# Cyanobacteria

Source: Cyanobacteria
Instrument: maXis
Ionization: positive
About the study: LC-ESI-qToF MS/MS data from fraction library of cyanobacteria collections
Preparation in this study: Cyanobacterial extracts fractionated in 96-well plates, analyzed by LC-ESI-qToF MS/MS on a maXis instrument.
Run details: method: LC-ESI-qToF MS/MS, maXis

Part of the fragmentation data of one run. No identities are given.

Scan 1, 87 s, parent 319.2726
No.|m/z (Th)|rel_int
1|102.9938|5
2|147.9512|5
3|150.9299|6
4|152.9906|7
5|161.9627|6
6|162.9738|100
7|163.9719|5
8|164.9664|5
9|170.9718|7
10|180.9831|25
11|183.0920|5
12|189.9819|5
13|200.9741|5
14|214.1555|5
15|223.0112|5
16|240.9056|5
17|240.9872|58
18|241.9913|11
19|242.9876|29
20|259.0052|8
21|260.9414|5
22|317.2005|13

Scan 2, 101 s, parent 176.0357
No.|m/z (Th)|rel_int
1|90.9870|9
2|97.9934|100
3|98.9979|9
4|100.0739|7
5|101.0020|42
6|106.9983|96
7|107.9977|25
8|116.0034|94
9|118.9735|7
10|125.0077|17
11|129.9883|8
12|133.0396|8
13|134.9549|7
14|137.0004|55
15|138.0000|9
16|138.9996|7
17|140.0244|6
18|142.9740|7
19|146.0055|46
20|148.0010|7
21|156.9640|7
22|163.1091|8

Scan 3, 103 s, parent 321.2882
No.|m/z (Th)|rel_int
1|143.9559|5
2|153.8923|5
3|162.9730|100
4|163.9758|8
5|164.9677|16
6|180.9821|21
7|181.9883|6
8|182.9890|5
9|188.1325|7
10|204.0063|5
11|240.9858|38
12|241.1087|6
13|241.9885|8
14|242.9821|7
15|243.0159|8
16|243.9942|5
17|251.0007|5

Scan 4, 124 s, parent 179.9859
No.|m/z (Th)|rel_int
1|99.9468|7
2|100.0727|6
3|100.9281|6
4|101.0021|100
5|102.0066|7
6|104.0041|7
7|107.0501|6
8|110.0108|7
9|115.0111|6
10|132.9412|7
11|133.0560|6
12|133.0927|6
13|134.9550|13
14|137.9671|7
15|138.9928|7
16|140.9943|5
17|141.9624|5
18|142.0359|7
19|146.0076|5
20|148.0035|9
21|155.9935|8
22|162.9714|5

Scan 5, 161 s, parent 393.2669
No.|m/z (Th)|rel_int
1|114.9686|79
2|149.0268|67
3|151.0598|65
4|159.9860|62
5|181.0569|56
6|185.1690|79
7|200.1037|62
8|212.1048|59
9|236.1422|71
10|239.0009|59
11|245.9422|68
12|309.1295|73
13|314.9474|100
14|315.0711|65
15|317.8963|63
16|319.0114|59
17|327.9450|67
18|335.0321|63

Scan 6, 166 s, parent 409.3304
No.|m/z (Th)|rel_int
1|65.0354|25
2|105.0660|45
3|137.0154|23
4|140.1057|25
5|147.1234|23
6|158.0337|23
7|178.1243|100
8|195.1159|23
9|214.1393|29
10|281.1416|24
11|313.1068|28
12|328.0714|26
13|328.2336|23
14|332.3241|25
15|338.1211|26
16|349.1474|31
17|352.0950|23
18|357.2111|25
19|377.1683|28
20|391.2660|32
21|407.1986|59
22|407.2717|23

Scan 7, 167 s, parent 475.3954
No.|m/z (Th)|rel_int
1|105.0706|57
2|130.0840|60
3|136.9781|56
4|157.9412|56
5|161.0981|71
6|174.0566|65
7|191.1115|63
8|234.1100|57
9|237.0300|58
10|253.1065|100
11|276.1344|61
12|283.1227|64
13|332.1463|60
14|332.2189|58
15|339.0695|61
16|340.0229|60
17|362.1208|73
18|379.0916|68
19|381.1247|58
20|456.2308|57
21|457.1324|61
22|457.1834|60

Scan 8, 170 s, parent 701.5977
No.|m/z (Th)|rel_int
1|112.8701|95
2|140.0227|71
3|162.0695|67
4|166.0895|68
5|180.1183|66
6|217.1340|78
7|231.0961|67
8|237.1158|68
9|258.0409|74
10|259.2218|67
11|263.1553|85
12|310.1631|68
13|325.9984|68
14|350.2266|66
15|371.1171|70
16|400.1805|90
17|424.2224|71
18|429.0812|100
19|429.1842|81
20|518.6328|66
21|593.3129|74
22|612.1272|77

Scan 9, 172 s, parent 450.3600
No.|m/z (Th)|rel_int
1|105.0767|43
2|117.0780|50
3|131.0530|51
4|133.0609|43
5|137.0224|43
6|141.1010|44
7|170.1613|47
8|184.0524|43
9|195.1076|47
10|198.1745|45
11|250.1234|43
12|253.0635|47
13|254.1231|51
14|281.1606|45
15|287.2430|44
16|316.7267|47
17|329.1465|43
18|354.2342|46
19|375.2114|43
20|436.2134|44
21|447.2469|63
22|448.2283|100

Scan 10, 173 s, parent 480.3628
No.|m/z (Th)|rel_int
1|168.1089|75
2|171.1050|63
3|195.1007|64
4|196.1765|70
5|248.1382|72
6|251.1032|65
7|267.0728|63
8|287.1486|75
9|293.0906|63
10|301.0654|70
11|318.2230|64
12|327.1817|72
13|333.6823|70
14|340.0487|70
15|340.2138|67
16|411.7928|63
17|440.1367|65
18|462.2798|91
19|475.2732|74
20|478.1693|72
21|478.2217|100
22|478.2657|86

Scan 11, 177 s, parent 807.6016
No.|m/z (Th)|rel_int
1|104.1079|48
2|113.0732|43
3|153.1313|48
4|209.1215|47
5|262.1167|51
6|296.1066|43
7|323.1551|50
8|360.1881|44
9|368.1823|44
10|409.1919|44
11|409.2684|69
12|425.2148|51
13|435.2619|44
14|436.2797|55
15|450.2899|100
16|466.2721|59
17|487.7973|46
18|563.2754|50
19|630.1405|43
20|668.2469|48
21|692.1943|47
22|806.0383|45

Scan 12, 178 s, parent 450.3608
No.|m/z (Th)|rel_int
1|98.0573|14
2|114.1252|15
3|134.0953|87
4|135.0986|17
5|158.1203|13
6|204.1581|11
7|251.1162|16
8|265.1501|11
9|266.1804|11
10|284.1805|12
11|327.2570|12
12|349.2427|11
13|353.2222|15
14|354.2368|11
15|356.2595|14
16|371.2303|12
17|421.3048|14
18|433.2629|21
19|443.7863|100
20|444.2879|32
21|444.7872|35
22|448.2683|21

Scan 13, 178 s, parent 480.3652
No.|m/z (Th)|rel_int
1|120.0422|73
2|144.0450|58
3|155.1027|65
4|232.1335|56
5|235.1227|73
6|244.0918|66
7|283.0668|63
8|306.1382|65
9|361.0988|58
10|362.2418|65
11|362.7040|57
12|378.2281|100
13|382.7112|60
14|387.1349|57
15|403.2005|70
16|421.2271|75
17|431.2711|85
18|452.2605|68
19|462.2759|87
20|463.2943|63
21|478.2219|60
22|480.3722|91

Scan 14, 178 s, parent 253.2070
No.|m/z (Th)|rel_int
1|105.0691|100
2|107.0544|26
3|125.0918|29
4|140.1087|32
5|144.1024|26
6|156.0013|26
7|157.1039|29
8|161.0424|28
9|163.0412|29
10|165.0242|27
11|169.0674|27
12|173.0392|34
13|175.0582|33
14|180.0461|27
15|198.0735|26
16|211.1116|35
17|213.1033|26
18|217.0899|29
19|221.0457|28
20|231.0808|33
21|243.1414|49
22|251.1273|26

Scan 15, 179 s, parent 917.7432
No.|m/z (Th)|rel_int
1|114.1269|43
2|134.0981|18
3|215.1152|16
4|223.1752|12
5|341.2775|59
6|342.2921|11
7|352.2228|66
8|353.2195|17
9|355.1981|14
10|369.2723|100
11|370.2748|11
12|371.2297|13
13|371.2762|16
14|377.1101|12
15|450.2885|22
16|480.2942|30
17|483.3410|13
18|511.3432|72
19|512.3532|40
20|739.4664|13
21|739.5035|29
22|900.5787|14

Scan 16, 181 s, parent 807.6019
No.|m/z (Th)|rel_int
1|167.1117|35
2|215.1356|35
3|230.1107|35
4|265.0956|35
5|276.1772|37
6|336.1137|35
7|348.2515|36
8|368.2102|33
9|401.1602|44
10|406.1741|35
11|412.2206|39
12|414.2879|33
13|434.2520|66
14|437.2153|32
15|443.2465|47
16|450.2935|100
17|506.1679|51
18|521.3417|33
19|545.3168|32
20|585.1100|53
21|627.2561|37
22|678.3367|33

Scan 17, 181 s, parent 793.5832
No.|m/z (Th)|rel_int
1|107.0524|73
2|134.0935|70
3|197.0637|67
4|261.1509|66
5|267.2157|77
6|324.1861|70
7|329.1064|67
8|330.1832|81
9|388.0399|86
10|393.1766|70
11|395.0746|69
12|403.1236|73
13|403.1665|69
14|419.2118|71
15|434.2689|100
16|442.1476|67
17|450.2920|85
18|462.1452|74
19|509.2575|70
20|585.7071|74
21|669.2039|69
22|793.5914|82

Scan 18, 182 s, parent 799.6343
No.|m/z (Th)|rel_int
1|114.1256|55
2|145.1027|40
3|188.0509|100
4|205.0821|63
5|205.1192|37
6|305.8909|42
7|374.1879|76
8|389.1933|37
9|419.1943|44
10|451.2888|38
11|466.2614|37
12|496.2537|42
13|497.3683|40
14|559.3392|47
15|610.2081|47
16|619.2523|37
17|769.5018|70
18|770.9243|42
19|781.4474|42
20|795.4734|55
21|796.4495|71
22|797.4615|55

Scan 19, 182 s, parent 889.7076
No.|m/z (Th)|rel_int
1|100.1095|25
2|179.1208|22
3|229.1597|21
4|313.2439|41
5|338.2041|34
6|339.2047|23
7|341.1689|22
8|341.2440|56
9|342.2500|24
10|353.2103|33
11|434.2485|33
12|450.2940|36
13|465.3157|22
14|466.2684|21
15|478.2741|21
16|480.2906|54
17|483.3186|100
18|484.3277|28
19|532.3157|29
20|684.4647|21
21|711.4572|34
22|872.5438|28

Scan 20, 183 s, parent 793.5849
No.|m/z (Th)|rel_int
1|101.9968|47
2|119.0479|45
3|135.0795|46
4|205.0895|47
5|214.1008|44
6|218.1293|51
7|284.9977|46
8|322.2079|43
9|356.1207|48
10|377.1848|60
11|398.2282|46
12|417.2708|46
13|443.2504|58
14|450.2977|100
15|462.2587|69
16|466.1243|53
17|531.3775|46
18|552.1393|48
19|558.1392|44
20|559.7200|61
21|712.3452|61
22|775.8628|50

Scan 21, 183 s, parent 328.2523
No.|m/z (Th)|rel_int
1|105.0706|26
2|112.1103|32
3|119.0816|19
4|123.1254|17
5|126.0441|14
6|138.1265|58
7|140.1070|23
8|150.1319|18
9|154.0562|15
10|155.0615|30
11|166.0880|18
12|177.1499|24
13|179.1421|15
14|182.0411|15
15|193.0781|21
16|196.1673|26
17|202.1591|15
18|209.0870|16
19|308.1997|16
20|310.1908|100
21|311.1982|29
22|312.1936|43

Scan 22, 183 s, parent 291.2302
No.|m/z (Th)|rel_int
1|105.0685|100
2|107.0525|38
3|107.0840|36
4|109.0653|46
5|119.0870|39
6|142.1233|57
7|146.1120|33
8|160.1332|61
9|167.1045|40
10|169.1038|36
11|191.1021|33
12|199.0692|38
13|202.0283|33
14|202.0623|37
15|213.0421|33
16|215.0686|33
17|219.0443|42
18|229.0917|40
19|232.1046|35
20|233.1506|52
21|235.2319|34
22|289.1824|70

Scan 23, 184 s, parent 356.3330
No.|m/z (Th)|rel_int
1|139.0049|56
2|142.0813|52
3|154.0685|53
4|158.1137|51
5|167.0809|53
6|176.0603|51
7|200.0108|52
8|226.0474|50
9|227.1049|52
10|229.0614|50
11|231.1807|50
12|232.1500|52
13|260.1133|51
14|274.1599|59
15|279.8272|59
16|280.1161|56
17|295.1821|62
18|309.0596|60
19|323.1699|100
20|353.1487|51
21|354.1910|93
22|354.2280|60

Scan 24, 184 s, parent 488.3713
No.|m/z (Th)|rel_int
1|105.0680|54
2|114.0402|38
3|161.0955|34
4|224.1038|34
5|237.1157|43
6|263.1326|41
7|291.1653|52
8|297.1176|35
9|333.1698|54
10|374.6987|35
11|398.7684|36
12|404.2594|35
13|413.2667|54
14|418.1247|37
15|454.2689|41
16|457.2599|37
17|463.6612|41
18|485.1812|47
19|485.3004|63
20|485.8214|38
21|486.2515|100
22|488.3745|39

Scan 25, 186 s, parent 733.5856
No.|m/z (Th)|rel_int
1|154.1212|37
2|170.1143|29
3|185.1653|37
4|186.1518|31
5|212.2496|23
6|304.1539|26
7|311.1129|25
8|315.2227|26
9|336.1806|59
10|337.1786|24
11|381.2485|19
12|443.2569|29
13|444.2378|20
14|445.2074|20
15|458.2516|59
16|459.2509|24
17|521.3278|38
18|552.7260|20
19|553.3918|36
20|588.3635|24
21|701.4493|100
22|702.4589|28

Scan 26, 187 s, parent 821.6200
No.|m/z (Th)|rel_int
1|177.0541|77
2|285.1078|67
3|382.7299|66
4|400.1613|88
5|402.2163|93
6|440.2281|62
7|445.2614|61
8|451.3053|94
9|462.2427|87
10|471.2845|72
11|475.0810|71
12|475.2008|76
13|503.3591|63
14|547.1763|72
15|561.4996|63
16|581.3051|71
17|582.2891|61
18|690.3546|100
19|749.3976|62
20|750.4164|78
21|779.4778|61
22|819.4578|61

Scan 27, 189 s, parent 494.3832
No.|m/z (Th)|rel_int
1|121.1018|54
2|141.0935|56
3|160.0335|60
4|162.0902|46
5|214.1439|46
6|250.1888|47
7|256.2053|46
8|266.1200|49
9|267.0818|47
10|294.1679|49
11|310.1689|54
12|319.1245|48
13|328.1714|49
14|340.1277|57
15|341.1606|46
16|348.1580|49
17|353.2152|47
18|368.2311|46
19|392.2375|49
20|444.2688|79
21|492.2444|54
22|492.3227|100

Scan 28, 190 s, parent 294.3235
No.|m/z (Th)|rel_int
1|91.0518|57
2|93.0740|36
3|99.0378|38
4|107.0874|47
5|109.0984|62
6|121.0976|68
7|129.0721|39
8|131.0893|37
9|135.0816|64
10|135.1200|38
11|138.0935|37
12|143.0402|39
13|151.1135|39
14|157.0967|36
15|191.9292|39
16|215.0421|42
17|256.0974|41
18|263.3261|39
19|278.1152|40
20|278.2501|100
21|279.2522|46
22|292.1874|87

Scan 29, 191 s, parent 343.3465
No.|m/z (Th)|rel_int
1|183.1748|6
2|240.2314|100
3|241.2350|21
4|324.1790|5

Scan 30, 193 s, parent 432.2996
No.|m/z (Th)|rel_int
1|105.0685|19
2|114.0569|11
3|137.0569|7
4|147.0836|8
5|158.1173|8
6|172.1108|10
7|178.0804|8
8|190.1209|100
9|192.0806|7
10|203.0701|8
11|203.9331|7
12|209.0950|7
13|231.0652|8
14|258.1713|8
15|285.1817|10
16|333.1693|8
17|348.2285|7
18|362.2523|8
19|367.7310|7
20|407.1886|7
21|414.2260|10
22|430.2295|10

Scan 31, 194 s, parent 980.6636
No.|m/z (Th)|rel_int
1|107.0481|28
2|168.1034|27
3|197.0550|27
4|271.0777|28
5|369.0452|32
6|399.1334|31
7|402.2765|27
8|410.2466|33
9|421.1979|32
10|456.1661|35
11|494.3125|35
12|524.1940|30
13|554.2332|27
14|656.2672|33
15|894.9306|27
16|942.3605|28
17|944.5060|27
18|948.4995|92
19|949.5078|38
20|962.5156|100
21|976.4468|27
22|978.4911|36

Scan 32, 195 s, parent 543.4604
No.|m/z (Th)|rel_int
1|145.1074|12
2|160.1118|9
3|214.9344|21
4|236.1472|41
5|237.1510|11
6|252.0845|9
7|267.1701|9
8|280.2060|58
9|281.2087|22
10|292.9503|10
11|312.2309|100
12|313.2370|33
13|442.2856|9
14|464.1966|10
15|508.3484|12
16|511.3542|39
17|522.3560|11
18|523.3439|13
19|533.3145|9
20|540.3474|11
21|541.2713|12
22|541.3375|10

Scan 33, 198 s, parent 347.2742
No.|m/z (Th)|rel_int
1|133.0653|23
2|133.1089|23
3|147.1149|36
4|149.1068|27
5|157.1031|25
6|161.1307|40
7|162.1351|23
8|173.0653|26
9|175.0739|23
10|175.1503|23
11|180.0372|23
12|189.0902|33
13|207.0973|29
14|209.1186|23
15|244.1881|35
16|256.1069|23
17|271.1270|23
18|284.0741|28
19|287.1616|28
20|312.1211|27
21|315.1977|64
22|345.1651|100

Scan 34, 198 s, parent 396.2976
No.|m/z (Th)|rel_int
1|74.9007|12
2|119.0834|15
3|121.0626|18
4|140.1065|27
5|142.9347|31
6|157.1042|16
7|158.1164|100
8|179.0613|12
9|203.1052|24
10|205.0831|13
11|219.1000|12
12|260.1183|15
13|268.0229|14
14|297.0830|12
15|320.1581|16
16|320.2065|12
17|325.3659|12
18|347.1529|12
19|362.2326|16
20|366.0086|12
21|392.1944|13
22|394.3294|12

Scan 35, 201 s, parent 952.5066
No.|m/z (Th)|rel_int
1|142.1200|18
2|158.0949|20
3|170.1172|25
4|187.1246|30
5|215.1173|84
6|216.1186|17
7|228.0008|39
8|229.9979|46
9|243.1116|100
10|244.1135|22
11|336.1909|64
12|375.0696|16
13|498.0985|34
14|499.1026|18
15|500.0975|36
16|501.1020|20
17|615.1800|21
18|617.1851|22
19|781.2522|16
20|783.2582|14
21|784.2562|19
22|950.3666|44

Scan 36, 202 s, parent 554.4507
No.|m/z (Th)|rel_int
1|105.0848|11
2|160.1170|11
3|161.0576|12
4|208.9172|11
5|235.8457|10
6|236.1487|100
7|247.1766|10
8|258.1559|12
9|291.1517|15
10|312.2330|35
11|318.1946|12
12|415.2527|11
13|439.3236|10
14|466.3218|16
15|511.3438|16
16|519.3472|14
17|521.3585|13
18|525.3649|16
19|536.3602|14
20|537.3620|14
21|552.2219|11
22|552.2538|15

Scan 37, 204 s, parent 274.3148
No.|m/z (Th)|rel_int
1|88.9092|67
2|133.0653|65
3|148.0856|69
4|151.0018|75
5|152.9933|62
6|171.0527|79
7|173.1308|64
8|183.0788|60
9|194.9855|84
10|195.1181|60
11|195.9626|74
12|199.1447|61
13|201.1070|60
14|203.0959|59
15|211.0365|69
16|212.1511|70
17|212.9954|61
18|215.0392|67
19|236.1451|59
20|247.1076|76
21|255.0952|67
22|272.2551|100

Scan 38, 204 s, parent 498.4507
No.|m/z (Th)|rel_int
1|120.0792|8
2|121.0998|9
3|128.1056|9
4|136.0734|8
5|137.0618|10
6|149.1027|8
7|162.0947|9
8|162.1124|9
9|178.0913|8
10|193.0861|9
11|196.0452|10
12|207.0773|9
13|210.1788|8
14|236.1468|17
15|347.1418|8
16|425.1981|8
17|434.9875|9
18|480.3642|100
19|481.3713|34
20|482.3697|11
21|496.3047|11
22|496.3657|28

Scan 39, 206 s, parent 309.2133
No.|m/z (Th)|rel_int
1|101.8922|36
2|105.0678|55
3|121.0693|37
4|121.1065|32
5|138.1310|34
6|144.0952|45
7|150.1258|46
8|152.9461|32
9|157.0395|35
10|157.0570|36
11|157.0969|31
12|164.1432|100
13|171.1139|31
14|178.1605|31
15|231.1401|50
16|237.0728|31
17|240.1345|33
18|245.1066|39
19|249.1642|35
20|278.2780|31
21|294.2035|38
22|307.1474|36

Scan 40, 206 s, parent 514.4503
No.|m/z (Th)|rel_int
1|144.0979|8
2|162.1126|8
3|236.1480|19
4|304.2074|11
5|344.2415|11
6|345.2450|9
7|386.2487|8
8|396.2764|48
9|414.2794|13
10|416.2659|9
11|426.2835|34
12|478.3491|26
13|479.3585|8
14|480.3655|44
15|481.3652|20
16|482.3695|10
17|484.3645|16
18|496.3614|100
19|497.3614|42
20|500.3564|20
21|512.2512|8
22|512.3592|23

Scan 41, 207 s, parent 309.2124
No.|m/z (Th)|rel_int
1|109.0612|61
2|121.1066|73
3|135.0842|64
4|141.0775|64
5|143.0843|71
6|152.9408|77
7|164.1053|64
8|164.1423|100
9|187.1133|69
10|215.1389|83
11|219.1329|61
12|230.0930|70
13|231.1316|75
14|241.9671|75
15|255.1803|66
16|259.1644|77
17|261.1861|70
18|268.1637|61
19|273.1832|79
20|278.2469|96
21|291.1879|95
22|307.2126|64

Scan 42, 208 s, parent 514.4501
No.|m/z (Th)|rel_int
1|130.0861|8
2|144.1020|7
3|234.1344|17
4|236.1471|13
5|304.2123|16
6|344.2444|9
7|345.2485|9
8|384.2713|16
9|396.2742|18
10|397.2699|9
11|414.2862|11
12|426.2856|24
13|427.2862|13
14|478.3550|26
15|479.3561|11
16|480.3682|51
17|481.3705|20
18|484.3655|11
19|496.3637|100
20|497.3667|44
21|498.3726|10
22|500.3581|15

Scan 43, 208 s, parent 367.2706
No.|m/z (Th)|rel_int
1|102.9458|30
2|103.0528|35
3|105.0690|47
4|134.0984|35
5|143.0892|33
6|144.0782|44
7|162.1055|32
8|165.0478|53
9|173.0910|36
10|175.0112|34
11|187.0753|30
12|190.0952|31
13|195.1190|33
14|219.0976|40
15|220.1122|31
16|236.1398|74
17|237.1437|97
18|278.1027|33
19|315.1962|37
20|347.2179|100
21|365.1941|62
22|365.2318|65

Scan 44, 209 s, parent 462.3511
No.|m/z (Th)|rel_int
1|105.0707|36
2|131.0737|37
3|132.9968|35
4|146.0563|38
5|165.1242|36
6|190.1308|34
7|197.0949|33
8|235.1010|44
9|237.0978|32
10|264.0572|31
11|285.0754|36
12|322.1906|37
13|325.0833|32
14|358.2388|33
15|359.1931|35
16|441.2636|32
17|443.2515|32
18|444.2711|56
19|445.2759|42
20|455.4709|34
21|459.2395|51
22|460.2639|100

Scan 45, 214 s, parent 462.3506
No.|m/z (Th)|rel_int
1|185.0420|30
2|204.1398|83
3|229.0287|30
4|232.1305|100
5|271.0523|33
6|280.1515|42
7|282.1297|55
8|307.0482|33
9|354.1871|37
10|360.2143|43
11|374.2261|74
12|387.1553|33
13|400.2503|41
14|418.2566|41
15|419.1637|33
16|419.2586|37
17|443.2832|34
18|444.2683|71
19|445.2780|37
20|446.2540|49
21|447.2519|37
22|456.5374|33

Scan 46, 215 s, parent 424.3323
No.|m/z (Th)|rel_int
1|95.0813|47
2|123.0813|48
3|135.0766|44
4|136.0830|45
5|142.9368|45
6|143.9426|43
7|154.1256|49
8|160.0970|44
9|164.0773|45
10|169.0056|47
11|186.1509|100
12|215.1466|50
13|227.0632|46
14|230.0689|53
15|235.2046|43
16|373.2599|44
17|374.6761|45
18|375.1679|45
19|394.2618|53
20|422.1801|44
21|422.2486|57
22|422.2834|73

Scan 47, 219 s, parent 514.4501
No.|m/z (Th)|rel_int
1|102.9840|10
2|117.0775|12
3|234.1315|18
4|334.2202|21
5|345.1355|15
6|346.2213|73
7|347.2238|36
8|398.2852|13
9|399.2893|11
10|400.1806|10
11|400.3106|13
12|428.2956|27
13|478.3628|16
14|480.3672|66
15|481.3686|19
16|482.3814|77
17|483.3824|13
18|496.3615|100
19|497.3646|39
20|498.3743|98
21|499.3799|29
22|512.3690|11

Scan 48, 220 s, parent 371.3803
No.|m/z (Th)|rel_int
1|114.9303|4
2|135.1142|4
3|149.1192|5
4|150.0685|4
5|158.9231|4
6|174.1327|4
7|189.0848|4
8|190.0729|5
9|209.1331|5
10|231.1022|4
11|242.1279|4
12|247.0968|4
13|258.1688|5
14|268.2627|100
15|269.2673|19
16|270.2664|8
17|293.2078|4
18|297.1041|4
19|301.2139|5
20|314.1394|4
21|325.1378|5
22|369.2525|4

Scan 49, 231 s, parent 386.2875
No.|m/z (Th)|rel_int
1|108.8907|21
2|131.0839|17
3|135.0724|19
4|136.9757|16
5|151.0329|26
6|154.9841|16
7|175.0819|21
8|176.9989|18
9|184.0630|18
10|187.1065|22
11|207.0802|18
12|214.9926|18
13|218.9440|18
14|231.1020|16
15|279.1252|17
16|308.9724|18
17|310.2340|100
18|311.1587|21
19|311.2347|61
20|326.2246|17
21|328.7203|20
22|348.6602|17

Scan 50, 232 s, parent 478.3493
No.|m/z (Th)|rel_int
1|123.0656|7
2|144.0401|6
3|190.1577|5
4|205.1401|5
5|228.1164|6
6|232.1313|19
7|233.1362|5
8|294.1655|9
9|296.1443|6
10|323.2072|7
11|324.1842|6
12|328.0997|6
13|328.1561|5
14|374.2297|9
15|402.1929|11
16|408.1950|6
17|410.2146|6
18|458.2861|7
19|459.3022|5
20|460.2645|7
21|476.2273|6
22|476.2974|100

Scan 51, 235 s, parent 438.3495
No.|m/z (Th)|rel_int
1|93.0662|42
2|112.0764|51
3|135.0822|75
4|136.0872|45
5|158.1154|50
6|181.0995|51
7|185.0957|42
8|186.1450|50
9|233.1332|42
10|254.1710|81
11|262.8966|46
12|268.1835|100
13|269.1415|43
14|269.2003|45
15|299.1721|71
16|352.0944|47
17|360.2632|44
18|373.0320|43
19|394.2582|65
20|409.2558|47
21|410.1621|50
22|436.2375|48

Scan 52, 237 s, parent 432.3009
No.|m/z (Th)|rel_int
1|133.0630|46
2|148.9878|47
3|158.1136|49
4|163.0869|52
5|173.0339|49
6|207.0314|42
7|207.1145|42
8|223.0948|47
9|255.1079|49
10|261.0800|51
11|262.1455|46
12|271.1795|66
13|307.1207|45
14|314.0438|51
15|320.1248|70
16|321.1404|43
17|365.2400|72
18|400.1880|51
19|414.2358|54
20|426.2657|50
21|430.2254|46
22|430.2654|100

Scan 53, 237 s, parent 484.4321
No.|m/z (Th)|rel_int
1|138.1286|13
2|209.1299|11
3|231.0716|12
4|236.1434|19
5|237.1562|12
6|249.1138|12
7|253.1822|12
8|258.7732|14
9|263.1227|12
10|303.1127|12
11|326.0591|13
12|342.7693|14
13|381.2990|17
14|397.2905|100
15|398.2238|12
16|398.3007|26
17|410.1462|12
18|410.2470|12
19|414.2310|12
20|452.8022|15
21|482.1872|20
22|482.3499|27

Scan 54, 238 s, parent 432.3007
No.|m/z (Th)|rel_int
1|165.0138|65
2|179.0646|57
3|222.2276|64
4|225.1624|71
5|231.0050|61
6|264.1534|61
7|274.1633|65
8|283.1960|81
9|293.1306|63
10|296.0583|61
11|304.1425|57
12|309.0313|63
13|320.1437|60
14|334.1382|67
15|335.2176|56
16|346.6895|83
17|352.2513|60
18|355.1332|56
19|388.1416|56
20|392.0565|68
21|400.1322|57
22|430.2526|100

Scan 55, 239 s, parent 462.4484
No.|m/z (Th)|rel_int
1|97.1025|18
2|98.0599|21
3|123.0767|20
4|141.0867|15
5|144.0979|17
6|150.0074|21
7|166.0868|16
8|186.9279|16
9|207.0594|17
10|213.1581|16
11|220.9924|18
12|227.0867|17
13|236.1470|79
14|302.1989|58
15|339.2121|17
16|374.0939|16
17|411.1343|16
18|416.2303|20
19|418.3850|16
20|430.2441|16
21|430.3481|100
22|431.3504|29

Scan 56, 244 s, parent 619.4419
No.|m/z (Th)|rel_int
1|131.0804|46
2|151.1065|45
3|279.0890|62
4|288.9286|47
5|308.1335|50
6|339.1320|48
7|341.8825|45
8|345.0728|45
9|347.0498|50
10|348.6644|57
11|355.1827|55
12|377.1415|50
13|413.6568|58
14|419.2531|48
15|434.7352|55
16|476.2675|52
17|477.2756|46
18|530.2993|100
19|549.6994|51
20|600.5482|51
21|617.2620|86
22|617.3669|85

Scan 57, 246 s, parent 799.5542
No.|m/z (Th)|rel_int
1|140.9946|73
2|183.0763|70
3|190.1525|63
4|219.0973|65
5|248.1350|63
6|277.0346|100
7|287.1080|68
8|295.1212|78
9|313.2828|76
10|327.1636|73
11|354.2791|83
12|391.0883|63
13|396.8831|63
14|408.1823|75
15|501.1483|78
16|506.2847|65
17|514.3137|71
18|517.2108|67
19|537.3856|67
20|614.2068|81
21|680.2979|63
22|733.2988|63

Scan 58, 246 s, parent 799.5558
No.|m/z (Th)|rel_int
1|119.0848|60
2|153.0525|65
3|197.1392|77
4|219.1090|58
5|299.1415|73
6|301.1758|66
7|464.2441|73
8|464.3642|61
9|521.2601|60
10|554.2669|78
11|568.2631|82
12|593.7491|64
13|613.1910|65
14|621.9595|60
15|628.1289|60
16|634.2136|65
17|636.7419|69
18|641.8895|60
19|644.8223|69
20|746.4449|62
21|753.8687|60
22|797.4507|100

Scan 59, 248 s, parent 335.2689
No.|m/z (Th)|rel_int
1|126.0263|27
2|145.1004|42
3|153.1290|32
4|157.0979|35
5|159.1114|37
6|173.1337|65
7|175.1150|46
8|179.1022|31
9|179.9673|34
10|228.1019|28
11|233.1265|32
12|254.1335|32
13|255.1711|100
14|257.9783|43
15|258.2840|55
16|268.0463|29
17|268.1218|88
18|282.0524|27
19|291.1418|28
20|301.2134|33
21|333.0538|30
22|333.2047|44

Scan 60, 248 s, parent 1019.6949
No.|m/z (Th)|rel_int
1|114.0892|65
2|152.0817|69
3|168.0961|59
4|170.0809|57
5|173.0892|56
6|177.0547|56
7|210.1449|67
8|239.1028|60
9|253.1414|59
10|284.1384|56
11|316.1852|61
12|334.1856|59
13|376.9753|57
14|477.2104|63
15|479.1033|57
16|556.9694|57
17|564.3360|100
18|616.3940|61
19|716.3986|61
20|924.1307|63
21|1015.5757|86
22|1017.6044|78

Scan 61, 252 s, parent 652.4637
No.|m/z (Th)|rel_int
1|144.0381|69
2|169.1401|72
3|177.1607|90
4|332.2046|67
5|335.2548|66
6|343.2307|69
7|353.2239|69
8|365.2217|70
9|376.2261|66
10|427.0311|72
11|429.2258|67
12|444.1927|82
13|477.2409|72
14|508.3021|70
15|520.0800|67
16|532.3036|100
17|542.7878|76
18|567.1320|67
19|572.9858|70
20|584.0235|76
21|649.3304|66
22|650.3474|73

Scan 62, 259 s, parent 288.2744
No.|m/z (Th)|rel_int
1|117.0689|100
2|117.1040|36
3|121.0935|39
4|131.0830|82
5|133.1161|35
6|141.0893|34
7|145.1005|34
8|147.0705|33
9|151.0747|42
10|157.1021|35
11|165.1267|40
12|173.1314|53
13|174.1381|45
14|175.1446|49
15|189.1304|34
16|217.1606|36
17|227.0512|33
18|227.2011|41
19|229.0782|34
20|255.1655|50
21|273.2149|36
22|286.0841|34

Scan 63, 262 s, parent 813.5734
No.|m/z (Th)|rel_int
1|351.2596|55
2|353.1344|52
3|381.0942|62
4|397.1890|57
5|419.1394|51
6|455.1694|74
7|462.1164|55
8|504.2770|52
9|576.0535|54
10|579.1527|65
11|623.3792|81
12|644.3385|54
13|648.9284|56
14|651.1641|55
15|683.8853|57
16|732.9639|64
17|744.7346|55
18|749.0475|55
19|756.4000|83
20|762.9678|52
21|785.4608|100
22|786.4742|54
